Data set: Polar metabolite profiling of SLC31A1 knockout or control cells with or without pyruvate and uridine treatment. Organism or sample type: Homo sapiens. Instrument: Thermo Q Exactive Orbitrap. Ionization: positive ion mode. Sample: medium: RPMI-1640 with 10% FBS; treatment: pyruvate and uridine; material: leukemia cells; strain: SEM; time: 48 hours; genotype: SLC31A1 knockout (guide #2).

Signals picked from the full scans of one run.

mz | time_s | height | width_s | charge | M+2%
340.046 | 482 | 2.3e5 | 9 | - | -
336.052 | 482 | 1.9e5 | 9 | - | -
216.058 | 482 | 1.6e5 | 21 | - | -
227.102 | 482 | 1.5e5 | 34 | - | -
707.069 | 482 | 1.4e5 | 7 | - | -
499.056 | 482 | 1.4e5 | 7 | - | -
444.055 | 482 | 1.4e5 | 9 | - | -
304.113 | 482 | 1.1e5 | 54 | - | -
501.053 | 482 | 1.1e5 | 6 | - | -
335.096 | 482 | 9.6e4 | 55 | - | -
271.043 | 482 | 6.0e4 | 16 | - | -
289.102 | 482 | 5.3e4 | 16 | - | -
304.065 | 483 | 4.0e5 | 16 | - | -
566.132 | 483 | 2.6e5 | 16 | 1 | -
260.076 | 483 | 2.6e5 | 54 | - | -
218.066 | 483 | 2.2e5 | 34 | - | -
160.060 | 483 | 2.0e5 | 33 | - | -
264.071 | 483 | 1.4e5 | 43 | - | -
333.080 | 483 | 1.3e5 | 22 | - | -
572.142 | 483 | 8.0e4 | 19 | - | -
413.046 | 483 | 7.8e4 | 9 | - | -
146.980 | 483 | 6.7e4 | 7 | - | -
164.055 | 485 | 3.6e5 | 64 | - | -
142.050 | 485 | 2.6e5 | 42 | - | -
291.051 | 485 | 2.5e5 | 13 | - | -
246.061 | 485 | 2.2e5 | 73 | - | -
410.071 | 485 | 2.2e5 | 16 | - | -
308.077 | 485 | 1.8e5 | 15 | - | -
336.072 | 485 | 1.6e5 | 21 | - | -
482.094 | 485 | 1.4e5 | 13 | - | -
147.029 | 485 | 1.4e5 | 15 | - | -
287.075 | 485 | 1.3e5 | 15 | - | -
313.033 | 485 | 1.1e5 | 19 | - | -
155.034 | 485 | 7.4e4 | 21 | - | -
230.186 | 485 | 7.4e4 | 12 | - | -
393.121 | 485 | 6.9e4 | 18 | - | -
250.988 | 485 | 6.9e4 | 37 | - | -
292.065 | 485 | 5.9e4 | 33 | - | -
368.117 | 485 | 5.7e4 | 12 | - | -
327.079 | 485 | 5.5e4 | 9 | - | -
232.043 | 486 | 2.2e5 | 27 | - | -
214.091 | 486 | 1.4e5 | 90 | - | -
214.032 | 486 | 1.4e5 | 30 | - | -
188.092 | 486 | 1.3e5 | 30 | - | -
146.045 | 486 | 1.2e5 | 60 | - | -
277.074 | 486 | 8.7e4 | 36 | - | -
323.079 | 486 | 6.3e4 | 18 | - | -
251.051 | 486 | 6.0e4 | 25 | - | -
172.116 | 486 | 5.9e4 | 10 | - | -
168.011 | 486 | 5.6e4 | 7 | - | -
190.071 | 488 | 3.1e5 | 45 | - | -
315.080 | 488 | 2.2e5 | 21 | - | -
380.117 | 488 | 1.9e5 | 40 | - | -
106.086 | 488 | 1.6e5 | 40 | - | -
273.058 | 488 | 1.2e5 | 22 | - | -
334.112 | 488 | 1.1e5 | 55 | - | -
316.063 | 488 | 1.1e5 | 49 | - | -
290.098 | 488 | 9.6e4 | 31 | - | -
236.014 | 488 | 9.1e4 | 24 | - | -
290.086 | 488 | 8.5e4 | 55 | - | -
358.054 | 488 | 7.2e4 | 16 | - | -
341.096 | 488 | 7.2e4 | 21 | - | -
140.034 | 488 | 6.9e4 | 34 | - | -
216.086 | 489 | 2.9e5 | 34 | - | -
263.087 | 489 | 2.1e5 | 25 | - | -
213.098 | 489 | 1.9e5 | 55 | - | -
602.155 | 489 | 1.1e5 | 28 | - | -
242.066 | 489 | 1.0e5 | 82 | - | -
194.085 | 489 | 8.3e4 | 99 | - | -
279.090 | 489 | 7.4e4 | 28 | - | -
234.077 | 489 | 6.9e4 | 16 | - | -
357.139 | 489 | 6.0e4 | 27 | - | -
666.129 | 491 | 2.7e5 | 13 | 1 | -
124.039 | 491 | 1.3e5 | 31 | - | -
356.107 | 491 | 1.1e5 | 34 | - | -
309.226 | 491 | 6.6e4 | 39 | - | -
516.119 | 491 | 6.0e4 | 15 | - | -
318.080 | 491 | 5.7e4 | 13 | - | -
136.039 | 491 | 5.3e4 | 13 | - | -
259.092 | 492 | 3.3e5 | 18 | - | -
166.090 | 492 | 2.6e5 | 24 | - | -
270.108 | 492 | 1.3e5 | 22 | - | -
194.102 | 492 | 8.9e4 | 34 | - | -
118.050 | 492 | 5.8e4 | 15 | - | -
162.076 | 494 | 2.7e5 | 63 | - | -
303.068 | 494 | 1.3e5 | 27 | - | -
148.097 | 494 | 1.2e5 | 63 | - | -
366.138 | 494 | 1.2e5 | 73 | - | -
387.089 | 494 | 1.0e5 | 51 | - | -
203.056 | 494 | 8.9e4 | 37 | - | -
157.049 | 494 | 7.8e4 | 46 | - | -
472.238 | 494 | 7.3e4 | 12 | - | -
246.108 | 494 | 7.2e4 | 19 | - | -
354.101 | 494 | 6.7e4 | 10 | - | -
152.071 | 494 | 6.3e4 | 15 | - | -
143.995 | 494 | 4.9e4 | 8 | - | -
238.092 | 495 | 2.6e5 | 27 | - | -
407.080 | 495 | 1.6e5 | 34 | - | -
403.083 | 495 | 1.6e5 | 60 | - | -
123.988 | 495 | 1.5e5 | 17 | - | -
340.076 | 495 | 1.4e5 | 12 | - | -
305.097 | 495 | 1.3e5 | 94 | - | -
361.074 | 495 | 8.7e4 | 45 | - | -
248.124 | 495 | 7.2e4 | 69 | - | -
236.150 | 495 | 5.8e4 | 11 | - | -
347.057 | 497 | 2.7e5 | 20 | - | -
314.084 | 497 | 1.1e5 | 12 | - | -
170.045 | 497 | 9.3e4 | 57 | - | -
146.165 | 497 | 9.2e4 | 109 | - | -
401.068 | 497 | 9.1e4 | 40 | - | -
322.105 | 497 | 7.6e4 | 9 | - | -
317.047 | 497 | 6.5e4 | 13 | - | -
344.107 | 498 | 1.7e5 | 12 | - | -
384.102 | 498 | 9.6e4 | 9 | - | -
259.140 | 498 | 6.6e4 | 11 | - | -
386.128 | 498 | 5.8e4 | 12 | - | -
225.048 | 498 | 5.7e4 | 8 | - | -
398.127 | 500 | 1.6e5 | 64 | - | -
584.144 | 500 | 1.2e5 | 20 | - | -
456.070 | 500 | 7.0e4 | 14 | - | -
229.118 | 500 | 4.0e4 | 11 | - | -
349.122 | 501 | 1.7e5 | 15 | - | -
348.139 | 501 | 1.7e5 | 11 | - | -
396.112 | 501 | 1.5e5 | 22 | - | -
147.076 | 501 | 1.5e5 | 31 | - | -
320.107 | 501 | 1.1e5 | 33 | - | -
272.088 | 501 | 1.1e5 | 15 | - | -
346.123 | 501 | 9.4e4 | 12 | - | -
261.071 | 501 | 9.1e4 | 25 | - | -
158.045 | 501 | 8.2e4 | 48 | - | -
294.117 | 501 | 7.8e4 | 12 | - | -
177.066 | 501 | 7.7e4 | 9 | - | -
360.139 | 501 | 5.7e4 | 12 | - | -
199.060 | 501 | 5.3e4 | 12 | - | -
332.096 | 503 | 1.5e5 | 31 | - | -
231.047 | 503 | 1.5e5 | 11 | - | -
197.056 | 503 | 1.4e5 | 15 | - | -
205.118 | 503 | 1.3e5 | 9 | - | -
288.069 | 503 | 1.2e5 | 28 | - | -
274.056 | 503 | 1.2e5 | 13 | - | -
431.057 | 503 | 9.4e4 | 13 | - | -
140.126 | 503 | 7.5e4 | 46 | - | -
274.092 | 504 | 2.2e5 | 24 | - | -
292.102 | 504 | 1.7e5 | 73 | - | -
512.160 | 504 | 1.5e5 | 15 | - | -
333.059 | 504 | 1.2e5 | 13 | - | -
187.108 | 504 | 8.6e4 | 10 | - | -
444.133 | 504 | 7.8e4 | 22 | - | -
339.101 | 504 | 5.0e4 | 9 | - | -
295.101 | 504 | 4.8e4 | 10 | - | -
191.103 | 506 | 2.1e5 | 12 | - | -
331.112 | 506 | 1.8e5 | 40 | - | -
205.082 | 506 | 1.8e5 | 15 | - | -
328.103 | 506 | 1.8e5 | 13 | - | -
194.117 | 506 | 1.8e5 | 133 | - | -
350.107 | 506 | 1.6e5 | 12 | - | -
124.073 | 506 | 1.1e5 | 9 | - | -
346.112 | 506 | 1.0e5 | 24 | - | -
275.123 | 506 | 9.6e4 | 12 | - | -
132.102 | 506 | 9.3e4 | 37 | - | -
291.118 | 506 | 8.7e4 | 43 | - | -
159.185 | 506 | 8.6e4 | 22 | - | -
154.044 | 506 | 8.2e4 | 21 | - | -
287.086 | 506 | 8.1e4 | 18 | - | -
177.160 | 506 | 8.0e4 | 25 | - | -
151.096 | 506 | 7.5e4 | 33 | - | -
372.091 | 506 | 7.4e4 | 14 | - | -
165.113 | 506 | 7.1e4 | 33 | - | -
127.039 | 506 | 6.9e4 | 10 | - | -
461.357 | 506 | 6.8e4 | 31 | - | -
95.060 | 506 | 5.4e4 | 13 | - | -
78.067 | 507 | 3.6e5 | 10 | - | -
107.065 | 507 | 3.5e5 | 10 | - | -
310.112 | 507 | 3.0e5 | 13 | - | -
196.073 | 507 | 2.5e5 | 21 | - | -
330.128 | 507 | 1.3e5 | 19 | - | -
556.148 | 507 | 1.2e5 | 12 | - | -
338.097 | 507 | 1.1e5 | 13 | - | -
412.143 | 507 | 1.0e5 | 7 | - | -
401.212 | 507 | 8.4e4 | 16 | - | -
530.171 | 507 | 7.9e4 | 7 | - | -
628.130 | 507 | 7.8e4 | 19 | - | -
363.069 | 509 | 2.5e5 | 10 | - | -
218.113 | 509 | 2.0e5 | 19 | - | -
196.064 | 509 | 1.5e5 | 13 | - | -
595.112 | 509 | 9.8e4 | 19 | - | -
460.146 | 509 | 8.2e4 | 7 | - | -
322.123 | 509 | 7.6e4 | 10 | - | -
455.121 | 509 | 6.1e4 | 9 | - | -
456.133 | 509 | 5.7e4 | 12 | - | -
524.160 | 510 | 1.8e5 | 12 | - | -
358.113 | 510 | 1.7e5 | 10 | - | -
394.132 | 510 | 1.4e5 | 13 | - | -
424.143 | 510 | 1.2e5 | 12 | - | -
540.156 | 510 | 8.5e4 | 7 | - | -
293.010 | 510 | 7.9e4 | 13 | - | -
433.329 | 510 | 7.2e4 | 314 | - | -
475.047 | 510 | 7.2e4 | 19 | - | -
288.055 | 510 | 7.1e4 | 12 | - | -
472.145 | 510 | 6.1e4 | 7 | - | -
